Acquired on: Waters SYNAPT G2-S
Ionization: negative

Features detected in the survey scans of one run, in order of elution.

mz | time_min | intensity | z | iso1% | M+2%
1032.491 | 8.63 | 1.9e2 | - | - | -
385.178 | 8.68 | 3.3e2 | - | - | -
365.190 | 8.68 | 3.2e2 | - | - | -
310.925 | 8.68 | 3.0e2 | - | - | -
489.280 | 8.68 | 2.4e2 | - | - | -
169.095 | 8.68 | 2.3e2 | - | - | -
171.075 | 8.68 | 2.3e2 | - | - | -
684.382 | 8.68 | 2.2e2 | - | - | -
295.153 | 8.68 | 2.1e2 | - | - | -
285.134 | 8.68 | 1.9e2 | - | - | -
401.110 | 8.68 | 1.7e2 | - | - | -
395.304 | 8.68 | 1.6e2 | - | - | -
654.457 | 8.68 | 1.4e2 | - | - | -
215.133 | 8.75 | 3.4e2 | - | - | -
199.032 | 8.75 | 2.5e2 | - | - | -
357.151 | 8.75 | 2.5e2 | - | - | -
379.204 | 8.75 | 2.0e2 | - | - | -
187.947 | 8.80 | 3.6e2 | - | - | -
485.325 | 8.80 | 2.8e2 | - | - | -
433.317 | 8.80 | 2.4e2 | - | - | -
726.336 | 8.80 | 2.0e2 | - | - | -
432.180 | 8.80 | 2.0e2 | - | - | -
383.130 | 8.80 | 2.0e2 | - | - | -
206.015 | 8.80 | 1.9e2 | - | - | -
355.201 | 8.80 | 1.7e2 | - | - | -
685.386 | 8.80 | 1.6e2 | - | - | -
572.317 | 8.80 | 1.5e2 | - | - | -
193.096 | 8.86 | 2.8e2 | - | - | -
285.242 | 8.86 | 2.5e2 | - | - | -
514.296 | 8.86 | 2.4e2 | - | - | -
114.999 | 8.86 | 2.4e2 | - | - | -
397.319 | 8.86 | 2.3e2 | - | - | -
181.024 | 8.86 | 1.8e2 | - | - | -
378.906 | 8.86 | 1.8e2 | - | - | -
357.159 | 8.91 | 2.5e2 | - | - | -
281.139 | 8.91 | 2.4e2 | - | - | -
269.248 | 8.91 | 2.0e2 | - | - | -
214.056 | 8.91 | 1.7e2 | - | - | -
349.230 | 8.96 | 2.9e2 | - | - | -
653.456 | 8.96 | 2.9e2 | - | - | -
